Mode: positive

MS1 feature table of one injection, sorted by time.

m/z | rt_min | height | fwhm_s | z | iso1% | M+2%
579.290 | 12.02 | 1.9e1 | 5 | - | - | -
102.509 | 12.02 | 7.1e0 | 3 | - | - | -
114.018 | 12.02 | 5.9e0 | 5 | - | - | -
110.525 | 12.02 | 5.1e0 | 3 | - | - | -
130.014 | 12.02 | 4.4e0 | 3 | - | - | -
481.368 | 12.02 | 4.2e0 | 2 | - | - | -
445.323 | 12.03 | 2.5e1 | 8 | - | - | -
142.983 | 12.03 | 1.6e1 | 3 | - | - | -
305.270 | 12.03 | 5.1e0 | 6 | - | - | -
158.967 | 12.04 | 2.9e1 | 6 | - | - | -
415.310 | 12.04 | 2.1e1 | 5 | - | - | -
110.023 | 12.05 | 2.4e1 | 4 | - | - | -
402.297 | 12.05 | 1.3e1 | 3 | - | - | -
542.415 | 12.05 | 1.1e1 | 4 | - | - | -
379.316 | 12.06 | 2.9e1 | 4 | - | - | -
128.957 | 12.06 | 2.0e1 | 4 | - | - | -
223.997 | 12.06 | 1.2e1 | 5 | - | - | -
101.075 | 12.06 | 1.0e1 | 6 | - | - | -
165.994 | 12.07 | 1.3e1 | 9 | - | - | -
144.982 | 12.07 | 7.1e0 | 6 | - | - | -
424.364 | 12.08 | 2.2e1 | 7 | - | - | -
572.424 | 12.08 | 1.0e1 | 4 | - | - | -
125.976 | 12.08 | 8.1e0 | 5 | - | - | -
138.991 | 12.08 | 7.5e0 | 3 | - | - | -
484.394 | 12.08 | 2.4e1 | 8 | - | - | -
113.018 | 12.08 | 2.2e1 | 6 | - | - | -
498.392 | 12.08 | 1.9e1 | 3 | - | - | -
102.096 | 12.08 | 1.0e1 | 9 | - | - | -
117.969 | 12.09 | 1.3e1 | 7 | - | - | -
158.003 | 12.09 | 1.1e1 | 5 | - | - | -
169.974 | 12.09 | 6.1e0 | 4 | - | - | -
112.521 | 12.10 | 2.6e1 | 21 | - | - | -
528.426 | 12.10 | 2.2e1 | 4 | - | - | -
243.886 | 12.10 | 1.1e1 | 13 | - | - | -
102.134 | 12.10 | 9.1e0 | 3 | - | - | -
171.991 | 12.10 | 5.1e0 | 5 | - | - | -
108.964 | 12.10 | 4.1e0 | 4 | - | - | -
186.991 | 12.11 | 1.6e1 | 5 | - | - | -
124.962 | 12.11 | 8.1e0 | 4 | - | - | -
171.146 | 12.12 | 6.3e0 | 4 | - | - | -
423.337 | 12.13 | 1.8e1 | 4 | - | - | -
100.015 | 12.13 | 1.4e1 | 3 | - | - | -
188.984 | 12.13 | 3.4e0 | 3 | - | - | -
184.991 | 12.13 | 3.5e1 | 9 | - | - | -
440.361 | 12.14 | 2.8e1 | 5 | - | - | -
445.313 | 12.14 | 2.6e1 | 3 | - | - | -
396.344 | 12.15 | 2.8e1 | 3 | - | - | -
130.971 | 12.15 | 1.6e1 | 10 | - | - | -
117.964 | 12.15 | 1.2e1 | 11 | - | - | -
433.246 | 12.15 | 6.1e0 | 5 | - | - | -
357.268 | 12.16 | 4.2e1 | 7 | - | - | -
379.313 | 12.16 | 2.7e1 | 7 | - | - | -
371.285 | 12.16 | 2.2e1 | 7 | - | - | -
349.296 | 12.16 | 1.8e1 | 4 | - | - | -
327.253 | 12.16 | 1.0e1 | 4 | - | - | -
114.023 | 12.16 | 7.1e0 | 3 | - | - | -
158.968 | 12.17 | 3.6e1 | 14 | - | - | -
454.378 | 12.17 | 1.9e1 | 5 | - | - | -
380.335 | 12.18 | 3.7e1 | 3 | - | - | -
141.000 | 12.18 | 2.4e1 | 3 | - | - | -
150.002 | 12.18 | 4.3e0 | 5 | - | - | -
440.369 | 12.19 | 3.2e1 | 3 | - | - | -
336.298 | 12.19 | 1.6e1 | 6 | - | - | -
112.967 | 12.19 | 6.1e0 | 6 | - | - | -
114.975 | 12.19 | 4.1e0 | 3 | - | - | -
112.521 | 12.19 | 2.2e1 | 21 | - | - | -
110.022 | 12.20 | 3.4e1 | 77 | - | - | -
415.314 | 12.20 | 2.4e1 | 6 | - | - | -
396.348 | 12.20 | 2.3e1 | 4 | - | - | -
183.968 | 12.20 | 6.3e0 | 4 | - | - | -
113.017 | 12.21 | 2.2e1 | 13 | - | - | -
153.981 | 12.21 | 1.1e1 | 7 | - | - | -
537.370 | 12.21 | 3.0e0 | 5 | - | - | -
138.972 | 12.22 | 1.1e1 | 6 | - | - | -
166.998 | 12.22 | 5.1e0 | 4 | - | - | -
108.961 | 12.22 | 4.1e0 | 7 | - | - | -
454.293 | 12.23 | 2.1e1 | 9 | - | - | -
313.921 | 12.23 | 8.1e0 | 3 | - | - | -
110.521 | 12.24 | 7.1e0 | 8 | - | - | -
140.958 | 12.24 | 1.2e1 | 4 | - | - | -
277.179 | 12.24 | 1.2e1 | 4 | - | - | -
125.960 | 12.24 | 7.1e0 | 6 | - | - | -
140.996 | 12.25 | 1.8e1 | 5 | - | - | -
101.071 | 12.25 | 1.4e1 | 12 | - | - | -
277.188 | 12.26 | 1.4e1 | 6 | - | - | -
449.282 | 12.26 | 5.1e0 | 4 | - | - | -
109.514 | 12.26 | 4.1e0 | 3 | - | - | -
288.919 | 12.27 | 3.0e0 | 3 | - | - | -
223.995 | 12.28 | 1.5e1 | 5 | - | - | -
130.967 | 12.28 | 1.0e1 | 6 | - | - | -
428.352 | 12.28 | 4.1e0 | 4 | - | - | -
250.867 | 12.28 | 3.0e0 | 3 | - | - | -
137.968 | 12.29 | 1.1e1 | 6 | - | - | -
113.520 | 12.29 | 4.1e0 | 4 | - | - | -
523.369 | 12.30 | 1.0e1 | 6 | - | - | -
350.318 | 12.30 | 7.1e0 | 5 | - | - | -
101.010 | 12.30 | 7.1e0 | 11 | - | - | -
113.967 | 12.31 | 3.3e1 | 19 | - | - | -
327.257 | 12.31 | 1.2e1 | 3 | - | - | -
149.025 | 12.31 | 5.1e0 | 4 | - | - | -
115.968 | 12.32 | 2.5e1 | 35 | - | - | -
130.977 | 12.35 | 9.2e0 | 4 | - | - | -
267.899 | 12.35 | 4.1e0 | 3 | - | - | -
184.989 | 12.35 | 3.8e1 | 12 | - | - | -
114.021 | 12.35 | 6.6e0 | 4 | - | - | -
366.377 | 12.35 | 6.1e0 | 4 | - | - | -
273.173 | 12.35 | 5.1e0 | 4 | - | - | -
415.299 | 12.36 | 1.6e1 | 8 | - | - | -
349.281 | 12.36 | 5.1e0 | 4 | - | - | -
100.011 | 12.38 | 1.3e1 | 13 | - | - | -
128.954 | 12.39 | 1.8e1 | 4 | - | - | -
522.363 | 12.41 | 4.0e1 | 12 | - | - | -
101.075 | 12.41 | 1.2e1 | 5 | - | - | -
282.915 | 12.41 | 5.1e0 | 4 | - | - | -
340.367 | 12.42 | 2.7e1 | 5 | - | - | -
140.954 | 12.42 | 8.3e0 | 5 | - | - | -
102.098 | 12.42 | 8.1e0 | 5 | - | - | -
242.888 | 12.42 | 6.1e0 | 8 | - | - | -
155.997 | 12.42 | 4.1e0 | 4 | - | - | -
243.894 | 12.44 | 2.1e1 | 7 | - | - | -
138.980 | 12.44 | 9.1e0 | 7 | - | - | -
159.976 | 12.45 | 6.5e0 | 8 | - | - | -
110.023 | 12.46 | 2.7e1 | 13 | - | - | -
145.946 | 12.46 | 8.1e0 | 5 | - | - | -
100.962 | 12.46 | 8.1e0 | 2 | - | - | -
164.000 | 12.47 | 6.1e0 | 5 | - | - | -
102.512 | 12.47 | 5.1e0 | 9 | - | - | -
241.889 | 12.48 | 2.3e1 | 3 | - | - | -
155.001 | 12.48 | 1.5e1 | 4 | - | - | -
335.255 | 12.48 | 1.2e1 | 5 | - | - | -
149.958 | 12.48 | 4.8e0 | 3 | - | - | -
153.956 | 12.48 | 4.1e0 | 4 | - | - | -
143.964 | 12.49 | 3.8e1 | 19 | - | - | -
557.468 | 12.49 | 4.1e0 | 5 | - | - | -
165.995 | 12.50 | 1.5e1 | 4 | - | - | -
109.027 | 12.50 | 5.1e0 | 5 | - | - | -
154.974 | 12.52 | 1.3e1 | 4 | - | - | -
301.142 | 12.52 | 1.2e1 | 5 | - | - | -
335.278 | 12.52 | 7.1e0 | 4 | - | - | -
149.027 | 12.53 | 2.5e1 | 11 | - | - | -
223.996 | 12.53 | 1.6e1 | 5 | - | - | -
495.382 | 12.53 | 5.1e0 | 4 | - | - | -
112.517 | 12.54 | 1.8e1 | 4 | - | - | -
102.092 | 12.55 | 1.1e1 | 5 | - | - | -
101.508 | 12.55 | 6.1e0 | 5 | - | - | -
100.014 | 12.56 | 1.3e1 | 18 | - | - | -
169.973 | 12.56 | 4.4e0 | 3 | - | - | -
147.965 | 12.56 | 4.1e0 | 5 | - | - | -
517.371 | 12.57 | 8.1e0 | 4 | - | - | -
219.995 | 12.57 | 3.0e0 | 4 | - | - | -
112.521 | 12.58 | 3.0e1 | 7 | - | - | -
182.974 | 12.59 | 3.0e1 | 4 | - | - | -
274.860 | 12.59 | 3.0e0 | 6 | - | - | -
143.965 | 12.60 | 3.8e1 | 11 | - | - | -
179.000 | 12.60 | 8.1e0 | 3 | - | - | -
184.992 | 12.61 | 3.6e1 | 6 | - | - | -
158.963 | 12.61 | 2.4e1 | 6 | - | - | -
153.959 | 12.61 | 4.1e0 | 3 | - | - | -
224.991 | 12.62 | 5.1e0 | 4 | - | - | -
103.964 | 12.62 | 3.0e0 | 3 | - | - | -
114.015 | 12.64 | 4.1e0 | 3 | - | - | -
145.957 | 12.65 | 1.8e1 | 11 | - | - | -
138.971 | 12.65 | 1.1e1 | 5 | - | - | -
102.130 | 12.65 | 1.1e1 | 6 | - | - | -
101.010 | 12.65 | 1.0e1 | 17 | - | - | -
523.357 | 12.65 | 6.1e0 | 3 | - | - | -
154.995 | 12.66 | 1.5e1 | 3 | - | - | -
110.521 | 12.66 | 6.1e0 | 8 | - | - | -
142.966 | 12.66 | 4.1e0 | 5 | - | - | -
129.962 | 12.66 | 3.0e0 | 3 | - | - | -
137.970 | 12.67 | 1.3e1 | 3 | - | - | -
482.395 | 12.67 | 6.4e0 | 8 | - | - | -
164.014 | 12.67 | 5.1e0 | 5 | - | - | -
517.376 | 12.68 | 6.1e0 | 5 | - | - | -
149.032 | 12.68 | 2.4e1 | 7 | - | - | -
111.521 | 12.69 | 3.6e1 | 5 | - | - | -
340.360 | 12.70 | 3.6e1 | 7 | - | - | -
140.999 | 12.70 | 2.8e1 | 24 | - | - | -
468.388 | 12.70 | 1.7e1 | 5 | - | - | -
313.912 | 12.70 | 1.2e1 | 5 | - | - | -
113.968 | 12.71 | 3.0e1 | 12 | - | - | -
100.964 | 12.71 | 5.1e0 | 5 | - | - | -
142.966 | 12.71 | 4.1e0 | 5 | - | - | -
243.890 | 12.72 | 2.2e1 | 6 | - | - | -
473.352 | 12.72 | 2.1e1 | 4 | - | - | -
153.963 | 12.72 | 9.1e0 | 5 | - | - | -
101.013 | 12.73 | 8.2e0 | 8 | - | - | -
531.257 | 12.73 | 6.1e0 | 4 | - | - | -
101.971 | 12.73 | 4.1e0 | 9 | - | - | -
149.997 | 12.73 | 4.1e0 | 5 | - | - | -
184.991 | 12.73 | 4.2e1 | 5 | - | - | -
105.965 | 12.73 | 4.1e0 | 4 | - | - | -
154.973 | 12.74 | 2.5e1 | 3 | - | - | -
293.885 | 12.74 | 3.0e0 | 5 | - | - | -
186.984 | 12.75 | 2.6e1 | 4 | - | - | -
429.325 | 12.75 | 2.2e1 | 9 | - | - | -
103.959 | 12.75 | 5.1e0 | 4 | - | - | -
142.960 | 12.75 | 4.3e0 | 5 | - | - | -
101.971 | 12.75 | 4.1e0 | 9 | - | - | -
509.293 | 12.76 | 2.0e1 | 3 | - | - | -
